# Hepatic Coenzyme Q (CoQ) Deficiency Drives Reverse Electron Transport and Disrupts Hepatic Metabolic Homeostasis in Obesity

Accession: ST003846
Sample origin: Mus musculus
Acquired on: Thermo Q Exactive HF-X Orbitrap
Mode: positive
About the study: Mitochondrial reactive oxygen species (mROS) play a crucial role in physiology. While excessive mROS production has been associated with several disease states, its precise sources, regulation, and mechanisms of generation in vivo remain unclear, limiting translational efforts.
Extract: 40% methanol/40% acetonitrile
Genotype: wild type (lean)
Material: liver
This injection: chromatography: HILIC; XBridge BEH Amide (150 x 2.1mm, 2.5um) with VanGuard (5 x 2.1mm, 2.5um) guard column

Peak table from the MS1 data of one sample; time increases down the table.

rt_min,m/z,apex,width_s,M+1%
12.39,195.173,1.9e4,281,-
12.39,176.983,1.6e4,79,-
12.42,152.100,1.1e5,687,-
12.42,240.181,1.7e4,98,-
12.44,280.188,2.5e4,17,-
12.46,124.087,6.8e4,371,-
12.51,279.687,6.0e4,27,-
12.51,156.981,3.9e4,115,-
12.51,90.064,3.1e4,257,-
12.54,157.975,4.4e4,82,-
12.56,159.970,1.6e4,78,-
12.58,484.277,5.0e4,12,-
12.58,368.946,2.2e4,46,-
12.58,175.986,1.8e4,81,-
12.60,200.997,2.4e4,99,-
12.60,212.936,1.6e4,90,-
12.63,124.087,7.2e4,196,-
12.63,174.124,6.3e4,14,-
12.63,177.061,3.7e4,16,-
12.63,234.197,1.7e4,55,-
12.63,253.048,1.6e4,12,-
12.65,155.079,1.4e5,16,-
12.65,70.066,1.0e5,19,-
12.65,138.054,2.1e4,26,-
12.65,146.166,2.1e4,32,-
12.65,308.886,2.0e4,158,-
12.69,199.002,6.1e4,149,-
12.69,115.955,2.0e4,114,-
12.69,168.150,1.7e4,244,-
12.69,99.979,1.6e4,65,-
12.69,279.942,1.6e4,41,-
12.72,262.982,1.9e5,46,9
12.72,302.974,5.1e4,75,-
12.72,97.077,4.0e4,71,-
12.72,344.985,2.5e4,35,-
12.72,241.156,1.6e4,85,-
12.72,301.152,1.6e4,7,-
12.74,362.929,2.4e4,38,-
12.74,120.983,2.2e4,47,-
12.74,139.988,2.0e4,15,-
12.74,183.025,1.8e4,69,-
12.74,280.926,1.7e4,33,-
12.76,241.050,2.2e4,36,-
12.76,138.055,1.8e4,74,-
12.78,188.140,1.3e5,15,12
12.78,326.936,3.7e4,138,-
12.78,179.064,3.0e4,32,-
12.78,386.890,2.6e4,36,-
12.78,122.097,2.4e4,28,-
12.78,402.922,2.4e4,36,-
12.78,255.981,1.9e4,48,-
12.81,244.932,1.0e5,316,-
12.81,286.943,4.6e4,145,-
12.81,179.036,3.5e4,11,-
12.83,310.904,4.9e4,172,-
12.83,123.092,3.4e4,583,-
12.83,170.129,2.5e4,122,-
12.83,338.968,2.4e4,35,-
12.85,170.093,1.1e5,107,11
12.85,144.950,4.4e4,23,-
12.85,176.116,4.2e4,16,-
12.85,130.098,3.1e4,23,-
12.85,95.061,2.6e4,99,-
12.85,334.865,1.9e4,155,-
12.85,158.093,1.8e4,23,-
12.85,187.004,1.8e4,76,-
12.88,157.074,3.1e4,67,-
12.88,111.056,2.3e4,92,-
12.88,93.045,2.2e4,64,-
12.90,189.135,1.3e5,17,-
12.95,164.921,3.6e4,9,-
12.95,142.939,2.3e4,9,-
12.95,75.101,1.6e4,136,-
12.97,255.182,1.8e4,13,-
12.97,242.908,1.7e4,30,-
12.97,153.101,1.6e4,218,-
12.99,218.935,1.9e4,16,-
13.02,143.118,3.5e4,15,-
13.02,220.926,3.0e4,24,-
13.04,161.129,6.8e4,12,-
13.04,126.092,5.2e4,13,-
13.09,178.059,7.9e4,154,-
13.12,228.196,1.6e4,159,-
13.17,84.045,1.8e4,182,-
13.19,117.103,3.4e4,22,-
13.22,247.179,1.0e5,10,-
13.22,268.163,5.0e4,12,-
13.22,193.132,3.2e4,21,-
13.22,124.096,2.7e4,13,-
13.24,229.155,3.4e4,13,-
13.29,251.056,1.9e4,150,-
13.32,322.213,3.2e4,52,-
13.37,174.124,2.4e4,19,-
13.41,134.097,1.7e4,170,-
13.51,192.102,5.1e4,819,-
13.53,191.077,1.2e5,24,-
13.53,231.070,4.0e4,18,-
13.53,226.087,3.7e4,18,-
13.56,72.082,5.3e4,11,-
13.56,225.053,4.6e4,21,-
13.56,267.063,3.2e4,24,-
13.56,297.041,2.6e4,20,-
13.56,148.110,2.5e4,25,-
13.56,214.896,1.9e4,140,-
13.56,372.319,1.8e4,137,-
13.58,245.081,3.5e4,21,-
13.58,291.024,2.6e4,21,-
13.62,331.017,2.3e4,28,-
13.62,130.106,2.0e4,18,-
13.74,199.132,2.4e4,25,-
13.76,179.129,7.7e4,13,-
13.83,214.647,7.7e4,15,18
13.86,357.250,1.1e5,26,18
13.88,179.129,1.2e5,15,19
13.88,260.197,4.3e4,15,-
13.90,179.036,3.4e4,26,-
13.95,133.076,1.6e4,205,-
14.03,275.176,1.6e4,45,-
14.08,241.156,1.6e4,16,-
14.10,147.931,3.1e4,108,-
14.22,235.100,2.2e4,232,-
14.41,369.250,3.2e4,26,-
14.41,151.626,2.8e4,25,-
14.44,144.951,2.0e4,32,-
14.46,185.129,3.3e4,35,-
14.51,294.218,5.9e4,41,-
14.54,198.971,2.0e4,105,-
14.66,178.123,1.6e5,108,-
14.73,162.929,1.1e5,150,-
14.73,221.090,1.8e4,101,-
14.73,250.942,1.6e4,56,-
14.75,224.095,4.0e4,332,-
14.75,220.895,2.7e4,33,-
14.77,202.922,1.4e5,305,-
14.77,360.128,2.1e4,20,-
14.82,371.164,2.3e4,87,-
14.84,334.138,2.0e4,76,-
14.87,179.995,4.3e4,136,-
14.87,344.880,3.6e4,104,-
14.89,413.267,5.5e4,164,28
14.89,137.984,3.2e4,123,-
14.89,156.979,2.8e4,234,-
14.89,261.110,2.3e4,141,-
14.91,220.971,1.4e5,318,-
14.91,204.940,1.4e5,156,-
14.91,199.039,1.1e5,65,-
14.91,335.126,5.5e4,309,-
14.91,402.922,2.2e4,75,-
14.91,178.961,2.0e4,150,-
14.91,189.998,1.7e4,122,-
14.91,368.841,1.7e4,86,-
14.93,381.298,4.4e4,102,30
14.93,179.036,3.9e4,25,-
14.93,386.890,3.0e4,77,-
14.93,144.951,2.5e4,20,-
14.93,211.181,1.7e4,312,-
14.98,162.009,7.1e4,119,-
15.05,302.869,2.2e4,100,-
15.05,136.950,1.7e4,150,-
15.13,96.958,1.1e5,269,-
15.22,317.219,2.5e4,15,-
15.27,256.926,2.2e4,60,-
15.30,90.527,5.4e4,111,-
15.30,116.002,2.7e4,92,-
15.30,102.034,2.2e4,28,-
15.32,138.968,1.8e5,249,-
15.32,167.049,3.1e4,39,-
15.37,112.979,9.0e4,68,-
15.37,176.023,7.3e4,196,-
15.40,165.051,2.0e5,141,12
15.40,280.926,4.3e4,26,-
15.40,139.972,3.6e4,19,-
15.42,143.995,2.2e5,55,5
15.42,130.087,2.0e5,26,-
15.42,213.970,9.9e4,22,-
15.42,198.989,9.4e4,79,-
15.42,142.035,9.2e4,124,14
15.42,255.981,7.5e4,18,-
15.42,297.991,6.8e4,16,-
15.42,278.908,5.0e4,105,-
15.42,162.006,4.5e4,35,-
15.42,257.960,3.8e4,20,-
15.42,99.971,3.2e4,115,-
15.42,140.033,2.7e4,11,-
15.42,147.992,2.6e4,21,-
15.42,438.915,2.0e4,13,-
15.42,274.975,2.0e4,15,-
15.42,190.954,1.7e4,29,-
15.42,204.901,1.6e4,17,-
15.45,116.986,1.6e5,153,-
15.45,130.933,1.5e5,23,-
15.45,172.944,1.1e5,18,-
15.45,124.025,1.1e5,111,14
15.45,222.005,6.5e4,87,-
15.45,320.919,5.8e4,75,-
15.45,256.965,4.9e4,15,-
15.45,102.969,4.5e4,25,-
15.45,362.929,4.4e4,56,-
15.45,263.911,3.6e4,31,-
15.45,236.898,3.5e4,101,-
15.45,215.950,3.4e4,22,-
15.45,140.999,3.1e4,31,-
15.45,181.974,2.0e4,62,-
15.45,232.965,1.6e4,16,-
15.45,246.912,1.6e4,15,-
15.47,171.960,8.5e4,28,-
15.47,185.022,7.5e4,78,-
15.47,296.957,7.3e4,22,-
15.47,338.968,5.7e4,19,-
15.47,238.915,4.6e4,92,-
15.47,184.046,4.6e4,17,-
15.47,241.050,4.0e4,24,-
15.47,195.018,3.8e4,20,-
15.47,154.005,3.7e4,95,-
15.47,204.016,3.7e4,17,-
15.47,259.939,3.5e4,18,-
15.47,299.971,3.3e4,16,-
15.47,301.950,3.3e4,20,-
15.47,298.937,3.2e4,22,-
15.47,303.929,2.5e4,22,-
15.47,170.926,2.1e4,63,-
15.47,237.029,2.0e4,11,-
15.47,396.905,1.8e4,22,-
15.49,218.034,2.1e5,18,7
15.49,90.092,7.4e4,588,-
15.49,214.954,5.2e4,22,-
15.49,279.942,3.4e4,59,-
15.49,212.936,3.1e4,55,-
15.49,378.960,3.0e4,16,-
15.49,139.972,2.9e4,26,-
15.49,146.165,2.5e4,23,-
15.49,321.953,2.5e4,31,-
15.49,281.921,2.2e4,22,-
15.49,182.026,2.0e4,97,-
15.49,159.970,1.8e4,43,-
15.49,115.123,1.7e4,29,-
15.49,120.983,1.7e4,13,-
15.51,152.071,1.5e5,186,-
15.51,140.997,1.3e5,166,-
15.51,113.108,7.8e4,648,-
15.51,158.973,5.4e4,31,-
15.51,157.029,3.9e4,17,-
15.51,84.082,3.8e4,26,-
15.51,174.113,3.7e4,14,-
15.51,86.061,2.6e4,168,-
15.51,237.979,2.3e4,11,-
15.51,380.873,2.1e4,18,-
15.51,344.985,2.1e4,23,-
15.51,138.055,1.9e4,70,-
15.51,420.971,1.8e4,16,-
15.51,80.989,1.8e4,32,-
15.51,87.092,1.7e4,254,-
15.51,190.108,1.6e4,109,-
15.51,201.019,1.6e4,22,-
15.54,184.074,1.0e5,6,-
15.54,177.958,3.7e4,9,-
15.54,219.018,3.6e4,18,-
15.54,255.182,2.6e4,9,-
15.54,182.024,2.6e4,105,-
15.54,218.934,2.1e4,16,-
15.54,218.985,2.0e4,19,-
15.54,210.080,2.0e4,14,-
15.54,189.058,1.9e4,142,-
15.54,163.112,1.9e4,171,-
15.54,114.114,1.7e4,55,-
15.54,132.102,1.6e4,221,-
15.54,279.012,1.6e4,104,-
15.57,337.143,5.3e4,75,-
15.57,131.086,4.5e4,200,-
15.57,223.097,4.0e4,146,-
15.57,194.103,3.7e4,13,-
15.57,226.108,2.2e4,58,-
15.57,408.180,1.7e4,77,-
15.57,226.180,1.6e4,178,-
15.59,222.113,9.5e4,610,-
15.59,156.962,4.4e4,137,-
15.59,243.134,3.3e4,71,-
15.59,142.948,2.0e4,37,-
15.59,252.144,1.8e4,45,-
15.62,223.046,1.0e5,77,-
15.62,430.162,7.9e4,156,-
15.62,246.182,4.8e4,12,-
15.62,130.050,2.8e4,24,-
15.62,147.077,2.7e4,27,-
15.64,104.071,2.0e5,312,-
15.64,128.071,4.2e4,157,-
15.64,178.059,2.9e4,30,-
15.64,346.132,2.0e4,68,-
15.64,90.056,2.0e4,47,-
15.66,194.118,1.9e5,377,-
15.66,280.163,8.8e4,408,-
15.66,457.162,2.1e4,92,-
15.66,182.082,1.9e4,66,-
15.66,183.102,1.7e4,152,-
15.68,114.070,1.7e4,52,-
15.73,120.012,4.4e4,131,-
15.73,501.199,3.2e4,127,-
15.73,206.654,1.7e4,31,-
15.76,197.989,6.9e4,139,-
15.85,206.152,7.2e4,34,-
15.85,124.087,6.8e4,21,-
15.85,235.061,2.8e4,158,-
15.88,109.102,2.0e4,161,-
15.90,263.038,2.1e5,144,7
15.90,174.973,8.0e4,137,-
15.90,150.027,7.8e4,224,-
15.90,330.098,2.7e4,161,-
15.90,278.106,1.7e4,498,-
16.07,199.009,9.5e4,139,-
16.07,264.038,2.2e4,120,-
16.12,282.048,3.5e4,150,-
16.14,191.074,1.9e4,142,-
16.16,83.086,2.7e4,170,-
16.19,161.024,6.1e4,143,-
16.19,114.114,1.8e4,42,-
16.21,297.023,2.7e4,143,-
16.25,245.079,2.3e4,143,-
16.28,283.045,3.1e4,143,-
16.28,170.118,1.6e4,156,-
16.30,167.107,1.6e4,165,-
16.32,210.074,2.0e4,293,-
16.35,157.123,2.5e4,152,-
16.35,125.016,2.0e4,152,-
16.39,208.991,3.4e4,137,-
16.41,195.088,4.4e4,156,-
16.41,316.905,2.2e4,146,-
16.41,216.036,1.7e4,133,-
16.44,220.991,6.5e4,139,-
16.44,359.026,5.7e4,149,-
16.44,282.052,2.3e4,101,-
16.44,341.015,2.0e4,104,-
16.44,75.056,1.7e4,153,-
16.46,127.076,1.9e4,158,-
16.51,254.976,6.7e4,149,-
16.51,237.164,5.0e4,165,-
16.51,226.081,3.4e4,170,-
16.53,240.998,1.0e5,148,-
16.55,84.045,1.6e4,155,-
16.60,195.100,2.1e4,126,-
16.63,243.158,3.1e4,9,-
16.63,503.319,2.4e4,7,-
16.67,118.066,2.5e4,249,-
16.67,114.070,1.7e4,19,-
16.75,113.072,1.6e4,200,-
16.77,89.072,3.4e4,621,-
16.82,241.006,2.5e4,140,-
16.82,113.060,2.3e4,224,-
16.87,135.081,1.6e4,171,-
16.89,318.976,1.8e4,136,-
16.92,317.978,2.1e4,143,-
16.96,175.144,5.2e4,43,-
16.96,89.080,3.9e4,431,-
16.99,119.086,3.7e4,180,-
16.99,124.059,1.9e4,152,-
17.01,114.069,1.8e4,36,-
17.01,241.105,1.6e4,176,-
17.06,277.072,2.4e4,153,-
17.08,114.114,1.9e4,87,-
17.08,140.032,1.8e4,61,-
17.08,199.987,1.7e4,39,-
17.22,114.069,1.6e4,26,-
17.27,85.052,1.7e4,146,-
17.30,286.968,1.6e4,105,-
17.37,329.005,2.4e4,165,-
17.39,211.094,1.9e4,117,-
17.39,394.956,1.8e4,115,-
17.39,183.063,1.8e4,153,-
17.39,97.065,1.6e4,173,-
17.47,100.076,3.7e4,325,-
17.51,101.116,3.7e4,296,-
17.51,115.089,1.7e4,269,-
17.54,128.107,4.8e4,694,-
17.54,114.069,1.7e4,27,-
17.61,274.932,6.8e4,122,-
17.61,274.894,2.5e4,163,-
17.61,292.127,1.8e4,176,-
17.66,95.086,2.0e4,150,-
17.71,313.144,1.7e5,22,21
17.71,91.055,8.8e4,152,-
17.71,263.056,6.4e4,167,-
17.71,171.138,6.2e4,153,-
17.71,130.967,5.1e4,322,-
17.71,420.332,4.2e4,26,-
17.71,352.909,3.8e4,109,-
17.71,228.196,2.6e4,20,-
17.71,225.110,2.5e4,145,-
17.71,294.923,2.1e4,142,-
17.71,353.267,2.0e4,19,-
17.71,251.047,1.6e4,17,-
17.73,381.298,2.0e5,12,24
17.73,316.979,1.7e5,132,-
17.73,229.051,1.6e5,139,-
17.73,240.001,1.5e5,146,-
17.73,231.066,1.0e5,154,-
17.73,335.125,5.9e4,90,26
17.73,163.076,5.5e4,165,-
17.73,149.060,5.4e4,152,-
17.73,247.227,4.2e4,142,-
17.73,298.188,3.0e4,32,-
17.73,276.196,3.0e4,153,-
